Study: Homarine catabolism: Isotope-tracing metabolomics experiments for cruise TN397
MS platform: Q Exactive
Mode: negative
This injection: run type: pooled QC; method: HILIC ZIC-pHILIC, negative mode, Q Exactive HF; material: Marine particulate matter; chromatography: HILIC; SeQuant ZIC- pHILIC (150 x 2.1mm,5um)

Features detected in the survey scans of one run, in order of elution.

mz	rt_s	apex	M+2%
210.0784	62	7.9e4	-
112.0142	65	5.8e4	-
256.2364	66	1.3e5	-
188.0574	66	5.4e4	-
248.7662	66	5.2e4	-
107.0491	67	5.7e4	-
157.0115	68	5.3e4	-
61.0368	68	7.8e4	-
114.9351	69	6.7e4	-
151.0392	70	6.1e4	-
203.0934	70	6.0e4	-
198.0782	71	1.6e5	-
61.0359	71	1.4e5	-
156.0559	71	1.2e5	-
61.0271	71	1.1e5	-
155.0355	71	9.4e4	-
93.0276	71	7.1e4	-
121.0591	71	6.9e4	-
91.0389	71	6.7e4	-
146.0463	71	6.5e4	-
170.9962	71	5.7e4	-
93.0447	71	5.7e4	-
80.0106	71	5.7e4	-
110.0713	71	5.5e4	-
201.0890	71	5.0e4	-
123.9013	71	5.0e4	-
187.0733	71	4.7e4	-
196.0625	71	4.6e4	-
429.0733	74	5.1e4	-
265.1483	75	9.0e4	-
122.0348	76	2.6e5	-
379.0765	76	7.8e4	-
401.0275	76	7.6e4	-
336.3278	76	6.8e4	-
116.9334	76	4.5e4	-
273.1863	77	2.1e5	-
365.0606	77	1.2e5	-
117.0193	77	8.1e4	-
351.0452	78	2.4e5	-
275.2019	78	9.1e4	-
112.0506	78	7.3e4	-
61.0368	78	6.4e4	-
150.0300	78	5.3e4	-
301.0484	79	2.7e5	-
315.0642	79	2.0e5	-
317.2125	79	1.9e5	-
287.0326	79	1.4e5	-
359.2232	79	1.1e5	-
251.2019	79	9.9e4	-
221.1544	79	9.7e4	-
239.0675	79	9.4e4	-
335.1870	79	6.0e4	-
337.0156	79	4.5e4	-
293.1762	79	4.5e5	-
225.1859	79	2.3e5	-
323.2231	79	1.0e5	-
223.1701	79	9.5e4	-
239.1288	79	9.2e4	-
249.1859	79	8.8e4	-
274.1900	79	5.3e4	-
227.2016	80	2.3e5	-
309.1712	80	1.3e5	-
241.1446	80	6.8e4	-
119.0353	80	6.5e4	-
125.0711	80	6.1e4	-
251.0514	80	5.3e4	-
157.0114	80	5.0e4	-
126.0299	80	4.9e4	-
97.0033	80	4.8e4	-
122.0349	81	3.2e5	-
237.0356	81	2.1e5	-
94.0035	81	7.9e4	-
197.1544	81	6.7e4	-
353.0102	81	5.8e4	-
137.0459	81	5.4e4	-
116.0343	81	5.0e4	-
93.0447	81	4.9e4	-
61.0018	82	3.4e5	-
289.1813	82	2.6e5	-
134.0589	82	9.6e4	-
273.0029	82	9.0e4	-
146.0545	82	8.2e4	-
294.1794	82	8.1e4	-
213.1858	82	7.6e4	-
267.1968	82	6.7e4	-
93.0276	82	5.9e4	-
188.0575	82	5.8e4	-
201.0779	82	5.1e4	-
195.1386	82	4.9e4	-
185.1541	83	1.8e5	-
269.2125	83	1.2e5	-
205.1231	83	7.3e4	-
277.1446	83	5.4e4	-
265.1815	83	5.3e4	-
143.0354	83	4.7e4	-
333.2075	84	2.7e5	-
291.1969	84	1.8e5	-
377.2337	84	1.1e5	-
307.1918	84	9.7e4	-
203.0133	84	9.0e4	-
305.1760	84	8.6e4	-
313.1815	84	7.4e4	-
215.1651	84	7.1e4	-
139.0167	84	7.1e4	-
315.1968	84	6.5e4	-
257.9394	84	6.0e4	-
263.1655	85	1.6e5	-
179.0708	85	1.5e5	-
337.2389	85	9.3e4	-
401.0879	85	9.3e4	-
347.1867	85	6.8e4	-
193.0726	85	4.6e4	-
353.2337	85	4.6e4	-
162.9817	86	5.3e5	-
118.9916	86	2.1e5	-
119.0104	86	7.5e4	-
61.0040	86	7.3e4	-
243.1968	86	6.2e4	-
169.1228	86	6.0e4	-
238.1275	86	5.3e4	-
187.1335	87	1.1e5	-
194.0432	87	5.6e4	-
325.2024	87	5.4e4	-
299.1651	87	4.7e4	-
173.1177	88	1.9e5	-
331.1918	88	9.7e4	-
309.2076	88	7.4e4	-
213.1494	88	6.3e4	-
99.0440	88	5.1e4	-
61.0271	89	1.1e5	-
61.0097	89	6.5e4	-
155.1070	89	5.6e4	-
167.1070	89	4.7e4	-
333.1712	89	4.7e4	-
173.0050	90	1.5e5	-
313.1451	90	1.2e5	-
349.2025	90	1.1e5	-
221.0817	90	1.1e5	-
199.1337	90	8.8e4	-
212.8760	90	6.1e4	-
211.2780	90	5.4e4	-
100.0029	90	5.4e4	-
123.9009	90	5.1e4	-
214.0804	91	1.8e5	-
351.2181	91	1.3e5	-
199.0974	91	1.0e5	-
185.1178	91	8.5e4	-
114.9350	91	8.2e4	-
226.9750	91	5.6e4	-
177.0915	92	3.1e5	-
225.0073	92	2.3e5	-
115.0503	92	5.9e4	-
205.1594	93	1.6e5	-
319.1400	93	4.3e5	-
159.1020	93	1.2e5	-
311.1867	93	9.6e4	-
277.1559	93	8.8e4	-
227.1287	93	6.3e4	-
141.0006	94	1.4e5	-
419.2080	94	8.9e4	-
212.2396	94	6.1e4	-
61.1153	95	3.0e5	-
179.0344	95	1.8e5	-
173.0225	95	1.8e5	-
243.1716	95	1.5e5	-
375.1664	95	1.1e5	-
239.1400	95	7.5e4	-
365.1973	95	6.7e4	-
283.6375	95	6.5e4	-
148.1125	95	5.8e4	-
283.6299	95	5.6e4	-
212.1336	95	5.6e4	-
211.0972	95	4.8e4	-
163.0757	96	1.3e5	-
329.1762	96	6.9e4	-
284.2679	97	1.2e5	-
141.0912	97	7.6e4	-
165.0403	97	5.5e4	-
214.9685	98	2.3e5	-
221.1545	98	5.5e4	-
139.0755	98	5.1e4	-
165.0186	99	1.2e5	-
291.1606	99	9.3e4	-
216.9655	99	7.3e4	-
197.0815	100	4.0e5	-
159.0067	100	1.6e5	-
151.0392	100	1.0e5	-
201.1492	100	9.9e4	-
157.0102	100	9.6e4	-
158.0716	100	8.5e4	-
176.0571	100	6.1e4	-
91.0389	100	5.2e4	-
99.0440	101	5.7e4	-
325.2024	101	4.7e4	-
242.1763	102	2.9e5	-
145.0860	102	1.9e5	-
225.0891	102	1.1e5	-
108.0385	102	9.9e4	-
151.0617	102	8.9e4	-
150.0300	102	8.1e4	-
